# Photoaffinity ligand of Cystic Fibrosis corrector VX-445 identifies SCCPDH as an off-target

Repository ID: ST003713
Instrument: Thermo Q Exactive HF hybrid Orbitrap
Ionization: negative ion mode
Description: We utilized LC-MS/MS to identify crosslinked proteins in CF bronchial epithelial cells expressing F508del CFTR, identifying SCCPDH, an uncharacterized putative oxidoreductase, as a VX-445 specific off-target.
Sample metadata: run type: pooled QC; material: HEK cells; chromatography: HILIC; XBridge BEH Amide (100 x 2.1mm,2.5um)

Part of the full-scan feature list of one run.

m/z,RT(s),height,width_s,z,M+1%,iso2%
104.025,829,4.5e4,2,1,7,-
109.040,829,4.5e4,4,-,-,-
116.928,829,9.5e4,2,-,-,-
106.041,830,6.9e4,1,-,-,-
91.030,830,3.5e4,3,-,-,-
106.041,830,5.8e4,1,-,-,-
104.025,830,4.5e4,1,-,-,-
116.928,832,9.4e4,3,-,-,-
106.041,832,6.4e4,2,-,-,-
78.959,833,1.4e5,4,-,-,-
107.025,833,6.4e4,4,1,6,-
134.047,833,6.1e4,5,-,-,-
91.030,833,3.4e4,1,-,-,-
558.901,833,1.6e4,105,-,-,-
106.041,834,8.6e4,3,-,-,-
109.040,834,4.4e4,1,-,-,-
116.928,834,9.9e4,2,-,-,-
91.030,834,3.5e4,1,-,-,-
104.025,835,4.8e4,5,-,-,-
91.030,835,3.5e4,3,-,-,-
132.867,836,1.0e5,2,-,-,-
90.010,836,6.5e4,3,-,-,-
134.046,837,5.2e4,1,-,-,-
95.025,837,3.8e4,7,-,-,-
106.041,837,7.2e4,2,-,-,-
132.867,838,9.4e4,3,-,-,-
109.040,838,4.6e4,6,-,-,-
91.030,838,3.2e4,2,-,-,-
106.041,838,6.9e4,1,-,-,-
134.047,838,5.8e4,2,-,-,-
121.040,839,3.8e4,9,1,11,-
104.025,839,4.8e4,3,-,-,-
116.928,839,1.1e5,2,-,-,-
91.030,839,2.9e4,1,-,-,-
106.041,840,7.3e4,5,-,-,-
576.912,840,2.0e4,145,-,-,-
91.030,841,3.2e4,1,-,-,-
116.928,841,1.1e5,3,-,-,-
104.025,841,4.4e4,6,-,-,-
134.047,842,5.6e4,3,-,-,-
91.030,843,3.5e4,1,-,-,-
91.030,843,3.4e4,1,-,-,-
107.025,844,6.0e4,4,-,-,-
116.928,844,1.0e5,2,-,-,-
122.035,844,2.2e4,213,-,-,-
106.041,845,1.1e5,1,1,5,-
109.040,845,4.9e4,4,-,-,-
78.959,845,1.4e5,3,-,-,-
89.025,845,1.7e5,2,-,-,-
134.047,845,5.8e4,3,-,-,-
132.867,846,1.0e5,6,-,-,-
104.025,847,4.4e4,1,-,-,-
91.030,847,3.4e4,2,-,-,-
116.928,848,1.1e5,6,-,-,-
134.046,848,6.2e4,2,1,7,-
91.030,848,3.6e4,3,-,-,-
95.025,849,4.2e4,8,-,-,-
78.959,849,1.4e5,4,-,-,-
107.025,849,6.2e4,9,-,-,-
132.867,850,9.3e4,2,-,-,-
104.025,850,4.8e4,10,-,-,-
106.041,850,7.5e4,2,-,-,-
109.040,850,4.5e4,6,-,-,-
106.041,851,6.2e4,1,-,-,-
78.959,851,1.4e5,3,-,-,-
89.024,852,1.7e5,1,-,-,-
116.928,852,9.7e4,1,-,-,-
91.030,852,3.1e4,2,-,-,-
116.928,852,9.8e4,1,-,-,-
106.041,852,8.5e4,1,-,-,-
90.010,852,6.5e4,13,1,7,-
134.047,852,6.1e4,5,-,-,-
121.040,852,4.1e4,22,-,-,-
116.928,853,9.8e4,4,-,-,-
95.025,853,4.0e4,7,-,-,-
78.959,853,1.4e5,1,-,-,-
91.030,853,3.3e4,2,-,-,-
93.009,853,2.7e4,36,-,-,-
136.051,853,2.2e4,228,-,-,-
109.040,854,4.6e4,7,-,-,-
134.047,855,5.6e4,1,-,-,-
107.025,856,6.1e4,4,-,-,-
132.867,856,1.0e5,7,-,-,-
78.959,856,1.3e5,3,-,-,-
116.928,856,9.5e4,1,-,-,-
132.867,858,1.1e5,2,-,-,-
78.959,858,1.3e5,2,-,-,-
134.047,858,5.6e4,2,-,-,-
109.040,860,4.5e4,1,-,-,-
91.030,860,3.4e4,6,-,-,-
78.959,860,1.4e5,1,-,-,-
132.867,860,1.1e5,5,-,-,-
107.025,860,6.6e4,10,-,-,-
90.010,860,5.9e4,2,-,-,-
134.047,860,5.8e4,2,-,-,-
116.928,861,1.0e5,3,-,-,-
109.040,861,4.3e4,1,-,-,-
95.025,861,4.1e4,11,-,-,-
104.025,861,4.8e4,2,-,-,-
121.040,861,3.3e4,1,-,-,-
91.030,862,3.3e4,2,-,-,-
78.959,863,1.3e5,2,-,-,-
116.928,864,9.5e4,2,-,-,-
121.040,864,3.5e4,2,1,10,-
116.025,864,3.0e4,41,-,-,-
104.025,865,5.1e4,3,-,-,-
121.040,865,3.9e4,2,-,-,-
78.959,865,1.3e5,5,-,-,-
116.928,865,9.1e4,5,-,-,-
134.047,865,5.7e4,3,-,-,-
109.040,865,5.1e4,11,1,6,-
94.005,865,2.9e4,444,-,-,-
91.030,865,3.7e4,2,-,-,-
106.041,866,1.2e5,3,-,-,-
104.025,866,4.8e4,2,1,8,-
83.025,866,3.6e4,20,-,-,-
91.030,866,3.6e4,3,-,-,-
90.010,866,6.3e4,8,-,-,-
132.867,868,1.1e5,7,-,-,-
89.024,868,1.7e5,2,-,-,-
78.959,869,1.2e5,1,-,-,-
91.030,869,3.3e4,1,-,-,-
129.975,869,1.8e4,138,-,-,-
78.959,870,1.3e5,1,-,-,-
134.047,870,5.9e4,4,-,-,-
106.041,870,8.2e4,5,-,-,-
90.010,870,6.1e4,1,-,-,-
91.030,870,3.5e4,1,-,-,-
132.867,870,1.2e5,2,-,-,-
107.025,870,5.7e4,2,-,-,-
91.030,871,3.2e4,3,-,-,-
78.959,871,1.2e5,2,-,-,-
107.025,871,6.2e4,10,-,-,-
89.024,872,1.6e5,2,-,-,-
90.010,872,6.3e4,4,-,-,-
109.040,873,4.5e4,2,-,-,-
134.047,873,5.8e4,4,-,-,-
104.025,873,5.1e4,8,-,-,-
116.928,873,8.6e4,3,-,-,-
116.928,874,8.2e4,2,-,-,-
134.047,875,6.1e4,1,-,-,-
90.010,875,6.1e4,2,-,-,-
78.959,875,1.2e5,3,-,-,-
132.867,875,1.2e5,4,-,-,-
95.025,876,3.9e4,6,-,-,-
191.019,877,6.3e4,286,-,-,-
91.030,877,3.4e4,7,-,-,-
90.010,878,6.0e4,2,-,-,-
121.040,878,3.5e4,1,-,-,-
90.010,879,6.1e4,3,-,-,-
116.928,879,7.7e4,2,-,-,-
134.047,879,5.8e4,3,-,-,-
104.025,879,4.7e4,2,-,-,-
109.040,879,4.7e4,4,-,-,-
91.030,880,3.5e4,2,-,-,-
132.867,880,1.2e5,5,-,-,-
106.041,880,8.3e4,5,-,-,-
132.867,881,1.2e5,1,-,-,-
107.025,881,6.1e4,5,-,-,-
134.047,883,6.0e4,1,-,-,-
78.959,883,1.3e5,9,-,-,-
132.867,883,1.3e5,3,-,-,-
90.010,883,6.4e4,5,-,-,-
104.025,883,5.2e4,7,-,-,-
91.030,883,4.1e4,3,-,-,-
95.025,883,4.0e4,8,-,-,-
134.047,884,5.8e4,3,-,-,-
121.040,885,3.9e4,6,-,-,-
132.867,885,1.2e5,5,-,-,-
116.928,885,8.2e4,2,-,-,-
109.040,886,5.2e4,7,-,-,-
116.928,886,7.7e4,2,-,-,-
78.959,887,1.2e5,1,-,-,-
134.047,887,5.7e4,2,-,-,-
78.959,887,1.2e5,1,-,-,-
91.030,887,3.3e4,1,-,-,-
106.041,888,8.7e4,4,-,-,-
107.025,888,6.4e4,4,-,-,-
90.010,888,6.1e4,4,-,-,-
136.051,888,2.4e4,538,-,-,-
91.030,888,3.6e4,5,-,-,-
116.928,889,8.3e4,5,-,-,-
90.010,890,6.6e4,5,-,-,-
134.047,890,6.3e4,2,-,-,-
78.959,890,1.2e5,3,-,-,-
146.938,891,5.5e4,137,-,-,-
104.025,891,5.1e4,5,-,-,-
134.047,892,5.9e4,7,-,-,-
109.040,892,4.8e4,1,-,-,-
116.928,892,7.6e4,5,-,-,-
121.040,892,4.0e4,12,-,-,-
78.959,892,1.3e5,5,-,-,-
91.030,893,3.1e4,1,-,-,-
91.030,894,3.6e4,1,-,-,-
104.025,894,5.3e4,5,-,-,-
132.867,895,1.3e5,6,-,-,-
106.041,895,9.8e4,6,-,-,-
109.040,895,5.1e4,9,-,-,-
89.024,896,1.7e5,3,-,-,-
132.867,896,1.2e5,1,-,-,-
90.010,897,6.2e4,4,-,-,-
107.025,897,6.4e4,9,-,-,-
91.030,898,3.3e4,4,-,-,-
132.867,898,1.2e5,2,-,-,-
116.928,898,7.6e4,3,-,-,-
134.047,898,5.8e4,2,-,-,-
104.025,898,4.7e4,1,-,-,-
95.025,898,4.3e4,18,-,-,-
132.867,899,1.2e5,1,-,-,-
107.025,899,5.9e4,3,-,-,-
104.025,899,4.8e4,2,-,-,-
78.959,901,1.2e5,5,-,-,-
134.047,901,6.1e4,4,-,-,-
121.040,902,3.9e4,14,-,-,-
106.041,902,6.8e4,2,-,-,-
91.030,902,3.5e4,4,-,-,-
78.959,902,1.1e5,0,-,-,-
116.928,902,7.9e4,4,-,-,-
78.959,903,1.1e5,2,-,-,-
104.025,903,5.0e4,4,-,-,-
132.867,903,1.3e5,6,-,-,-
91.030,905,3.2e4,3,-,-,-
91.030,906,3.6e4,1,-,-,-
106.041,906,1.0e5,2,1,6,-
116.928,906,7.5e4,2,-,-,-
90.010,906,6.5e4,11,-,-,-
94.005,907,2.5e4,3,-,-,-
78.959,907,1.1e5,2,-,-,-
91.030,908,3.5e4,2,-,-,-
78.959,909,1.2e5,5,-,-,-
109.040,909,4.9e4,17,1,7,-
95.025,909,4.0e4,11,-,-,-
132.867,909,1.3e5,4,-,-,-
84.009,910,2.9e4,161,-,-,-
107.025,910,6.9e4,6,-,-,-
90.010,910,6.2e4,1,-,-,-
134.046,910,6.2e4,2,1,6,-
91.030,910,3.5e4,3,-,-,-
129.975,910,2.1e4,42,-,-,-
116.928,910,7.9e4,4,-,-,-
134.047,910,5.8e4,2,1,7,-
106.041,911,8.1e4,2,-,-,-
190.928,912,8.2e4,675,-,-,-
104.025,912,5.1e4,12,-,-,-
91.030,912,3.5e4,2,-,-,-
90.010,913,5.3e4,2,-,-,-
116.928,914,7.1e4,4,-,-,-
106.041,914,1.1e5,10,-,-,-
90.010,914,6.5e4,2,-,-,-
91.030,914,3.4e4,1,-,-,-
107.025,915,6.7e4,6,-,-,-
121.040,915,3.9e4,4,-,-,-
91.030,915,3.6e4,3,-,-,-
104.025,917,5.0e4,4,1,8,-
121.040,917,4.1e4,7,-,-,-
207.931,917,3.6e4,503,-,-,-
132.867,917,1.4e5,7,-,-,-
109.040,918,4.9e4,1,-,-,-
132.867,918,1.3e5,6,-,-,-
134.047,919,5.9e4,4,-,-,-
109.040,919,4.4e4,1,-,-,-
116.928,920,7.1e4,4,-,-,-
109.040,920,4.3e4,2,-,-,-
91.030,920,3.3e4,3,-,-,-
134.047,921,5.6e4,2,-,-,-
104.025,921,4.8e4,2,-,-,-
106.041,922,9.5e4,2,-,-,-
109.040,922,4.9e4,1,-,-,-
83.025,922,3.6e4,61,-,-,-
104.025,923,4.9e4,2,-,-,-
91.030,923,3.5e4,2,-,-,-
89.025,923,1.6e5,1,-,-,-
107.025,923,6.0e4,1,-,-,-
116.928,923,6.9e4,2,-,-,-
109.040,925,4.6e4,3,1,8,-
132.867,925,1.3e5,3,-,-,-
78.959,925,1.1e5,6,-,-,-
107.025,925,6.7e4,3,1,8,-
121.040,926,3.8e4,2,1,8,-
116.928,927,7.4e4,3,-,-,-
90.010,927,6.4e4,14,-,-,-
134.047,927,6.1e4,5,-,-,-
91.030,928,3.4e4,3,-,-,-
107.025,928,5.5e4,2,-,-,-
116.928,928,7.1e4,2,-,-,-
132.867,930,1.4e5,4,-,-,-
106.041,930,8.9e4,8,-,-,-
134.047,930,6.5e4,3,-,-,-
107.025,930,6.5e4,9,-,-,-
109.040,930,4.9e4,4,-,-,-
121.040,930,4.3e4,10,-,-,-
94.005,930,2.8e4,49,-,-,-
116.928,931,6.8e4,1,-,-,-
132.867,931,1.3e5,2,-,-,-
104.025,931,5.6e4,12,1,7,-
109.040,931,5.0e4,5,-,-,-
91.030,931,3.6e4,3,-,-,-
116.928,932,7.1e4,2,-,-,-
95.025,932,3.9e4,6,-,-,-
132.867,933,1.5e5,5,-,-,-
84.009,934,2.8e4,14,-,-,-
116.928,935,7.0e4,4,-,-,-
134.046,935,6.9e4,5,-,-,-
116.025,935,3.1e4,86,-,-,-
78.959,935,1.2e5,10,-,-,-
106.041,935,8.9e4,6,1,9,-
134.047,937,5.6e4,3,-,-,-
116.928,937,6.9e4,2,-,-,-
107.025,937,6.2e4,1,-,-,-
91.030,937,3.5e4,2,-,-,-
89.024,938,1.7e5,3,-,-,-
104.025,938,4.8e4,5,-,-,-
134.047,939,5.6e4,1,-,-,-
95.025,939,4.0e4,17,-,-,-
116.928,939,7.1e4,1,-,-,-
116.928,940,6.9e4,6,-,-,-
107.025,940,6.4e4,9,-,-,-
121.040,941,4.0e4,12,-,-,-
134.047,941,5.9e4,2,-,-,-
132.867,942,1.4e5,8,-,-,-
91.030,942,3.5e4,1,-,-,-
83.025,943,2.7e4,2,-,-,-
91.030,944,3.5e4,2,-,-,-
83.025,945,3.3e4,18,-,-,-
106.041,945,1.0e5,10,-,-,-
134.047,946,6.0e4,4,-,-,-
104.025,946,5.1e4,13,-,-,-
91.030,946,3.7e4,2,-,-,-
134.046,946,6.2e4,1,-,-,-
90.010,947,6.5e4,3,-,-,-
116.928,947,7.1e4,2,-,-,-
134.047,948,6.6e4,2,-,-,-
91.030,949,3.7e4,2,-,-,-
116.928,949,6.8e4,2,-,-,-
134.047,949,5.8e4,1,-,-,-
78.959,950,1.1e5,4,-,-,-
106.041,950,8.4e4,1,-,-,-
109.040,950,4.8e4,8,-,-,-
89.024,951,1.7e5,3,-,-,-
91.030,951,3.5e4,2,-,-,-
116.928,952,7.2e4,2,-,-,-
146.938,952,5.4e4,28,-,-,-
95.025,953,3.8e4,3,-,-,-
91.030,953,3.7e4,4,-,-,-
78.959,953,1.1e5,8,-,-,-
134.047,955,6.4e4,4,1,7,-
129.975,955,2.7e4,68,-,-,-
106.041,956,9.2e4,3,-,-,-
89.024,956,1.7e5,2,-,-,-
107.025,956,6.3e4,13,-,-,-
90.010,957,6.5e4,3,-,-,-
104.025,957,4.6e4,3,-,-,-
95.025,957,3.9e4,5,-,-,-
116.928,957,6.9e4,5,-,-,-
91.030,957,3.4e4,3,-,-,-
90.010,958,6.2e4,2,-,-,-
109.040,958,4.6e4,1,-,-,-
134.047,959,6.0e4,4,-,-,-
106.041,959,1.1e5,5,-,-,-
89.024,959,1.7e5,1,-,-,-
134.047,961,6.9e4,2,-,-,-
109.040,961,5.0e4,7,-,-,-
91.030,961,3.7e4,4,-,-,-
132.867,961,1.4e5,19,-,-,-
90.010,961,6.4e4,2,-,-,-
104.025,961,5.2e4,7,-,-,-
136.862,961,4.6e4,699,-,-,-
116.928,962,6.5e4,2,-,-,-
78.959,962,1.1e5,3,-,-,-
134.047,962,5.7e4,1,-,-,-
94.005,962,2.6e4,5,-,-,-
84.009,963,2.7e4,18,-,-,-
116.928,964,6.5e4,1,-,-,-
107.025,964,6.2e4,3,-,-,-
91.030,964,3.4e4,2,-,-,-
107.025,964,6.5e4,2,-,-,-
134.047,965,6.0e4,3,-,-,-
91.030,965,3.6e4,3,-,-,-
104.025,965,4.9e4,4,-,-,-
121.040,966,4.0e4,36,-,-,-
116.928,966,6.5e4,3,-,-,-
107.025,967,6.2e4,4,-,-,-
134.047,967,5.5e4,2,1,9,-
83.025,967,3.8e4,9,-,-,-
132.867,968,1.4e5,2,-,-,-
134.047,969,6.2e4,2,-,-,-
78.959,969,9.6e4,2,-,-,-
132.867,969,1.4e5,4,-,-,-
107.025,969,6.8e4,5,-,-,-
116.928,970,6.8e4,4,-,-,-
109.040,970,4.8e4,9,-,-,-
95.025,970,4.0e4,6,-,-,-
106.041,970,9.1e4,4,-,-,-
90.010,970,6.6e4,10,-,-,-
134.047,970,5.6e4,1,-,-,-
116.928,970,6.5e4,2,-,-,-
146.938,970,5.1e4,4,-,-,-
78.959,971,1.1e5,3,-,-,-
116.025,971,3.0e4,29,-,-,-
134.047,972,6.1e4,1,-,-,-
